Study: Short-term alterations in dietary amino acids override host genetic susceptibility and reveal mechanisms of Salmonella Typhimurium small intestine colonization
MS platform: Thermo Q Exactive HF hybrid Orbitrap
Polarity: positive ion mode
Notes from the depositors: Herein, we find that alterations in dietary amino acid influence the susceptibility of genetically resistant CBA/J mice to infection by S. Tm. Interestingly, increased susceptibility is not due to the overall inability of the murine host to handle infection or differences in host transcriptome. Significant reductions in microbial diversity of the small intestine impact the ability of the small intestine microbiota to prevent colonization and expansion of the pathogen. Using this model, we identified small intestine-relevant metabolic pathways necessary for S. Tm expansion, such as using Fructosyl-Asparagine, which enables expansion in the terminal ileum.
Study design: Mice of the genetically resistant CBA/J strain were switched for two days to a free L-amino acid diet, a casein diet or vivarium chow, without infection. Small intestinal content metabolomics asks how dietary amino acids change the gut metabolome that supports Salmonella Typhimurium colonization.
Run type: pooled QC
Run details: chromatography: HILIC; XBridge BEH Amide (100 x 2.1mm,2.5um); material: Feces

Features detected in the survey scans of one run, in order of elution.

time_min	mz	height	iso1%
10.86	76.0274	7.5e5	-
10.89	486.2853	1.1e6	34
10.89	366.1871	9.8e5	-
10.89	493.2931	4.8e5	52
10.89	391.7295	1.5e6	35
10.90	486.7870	5.8e5	-
10.91	414.7141	3.1e6	37
10.91	372.2605	2.1e6	19
10.91	355.2087	1.5e6	-
10.91	204.1708	5.3e5	12
10.92	423.2085	1.3e6	-
10.92	437.2242	1.8e6	-
10.93	129.1386	1.1e6	-
10.93	776.8218	1.2e6	82
10.93	443.2976	6.3e5	21
10.93	429.2820	6.0e5	21
10.95	245.1609	6.3e5	-
10.96	489.3143	5.6e5	25
10.97	473.3082	7.3e5	20
10.97	237.1578	4.3e5	28
10.98	166.1138	1.3e6	-
10.98	118.0862	8.3e5	-
10.98	175.1191	7.3e5	-
10.98	112.1120	4.5e5	-
11.00	331.2200	6.5e5	15
11.02	74.0964	2.7e6	-
11.03	567.7798	8.6e5	53
11.03	396.1977	4.2e5	15
11.03	450.2082	1.2e6	20
11.05	385.2193	9.3e5	17
11.06	346.2448	9.8e5	15
11.07	125.9863	8.2e5	-
11.07	524.2563	5.5e5	-
11.07	275.2078	1.1e6	-
11.07	452.2238	6.1e5	-
11.09	152.1107	5.7e5	18
11.10	412.2302	5.9e5	-
11.10	118.0862	8.2e5	-
11.11	727.2877	1.3e6	-
11.11	125.9863	9.4e5	-
11.12	413.2134	7.7e5	-
11.12	303.1846	5.6e5	34
11.12	310.1922	1.6e6	30
11.13	727.7892	8.3e5	16
11.14	125.9863	1.7e6	-
11.14	341.1932	6.4e5	17
11.14	493.2003	6.4e5	19
11.14	522.2030	4.7e5	18
11.15	84.9601	2.4e6	-
11.15	143.9969	7.4e5	-
11.17	129.1386	7.9e5	-
11.17	214.9176	2.1e6	-
11.18	143.9969	3.0e6	-
11.18	90.5262	7.9e5	-
11.20	97.9915	5.5e5	-
11.21	129.9811	1.3e6	2
11.21	385.9019	1.0e6	9
11.21	90.5262	1.0e6	-
11.21	81.5211	6.1e5	-
11.21	185.0235	1.4e6	6
11.21	273.9546	7.7e5	6
11.21	296.9706	7.6e5	-
11.21	596.1707	5.3e5	50
11.21	582.8277	5.2e5	24
11.21	232.9282	7.4e5	-
11.22	474.8334	7.3e5	9
11.23	129.9812	1.2e6	-
11.23	344.8754	1.1e6	-
11.23	129.9792	6.7e5	-
11.23	171.0078	6.4e5	-
11.24	74.0964	2.7e6	-
11.24	827.3457	5.4e5	71
11.24	185.0235	1.4e6	-
11.27	74.0964	2.5e6	-
11.27	243.6555	7.4e5	26
11.28	185.0235	9.0e5	-
11.34	143.9969	1.0e6	-
11.35	146.1653	2.8e6	-
11.35	509.1655	6.1e5	-
11.35	74.0964	2.6e6	-
11.36	118.0862	7.8e5	-
11.36	332.2292	5.8e5	-
11.37	493.2005	2.6e6	19
11.39	74.0964	2.7e6	-
11.42	167.0130	1.6e6	-
11.43	777.8116	4.3e5	-
11.43	426.2585	6.4e5	44
11.44	846.3084	6.9e5	36
11.45	84.9602	1.3e6	-
11.45	118.0862	8.0e5	-
11.45	74.0964	2.6e6	-
11.46	125.9863	2.7e6	-
11.49	74.0964	2.6e6	-
11.50	447.2563	5.9e5	20
11.51	74.0964	2.4e6	-
11.52	167.0130	9.4e5	-
11.54	125.9863	1.9e6	-
11.54	419.2613	1.1e6	18
11.55	146.1653	1.4e6	-
11.55	742.3027	5.3e5	12
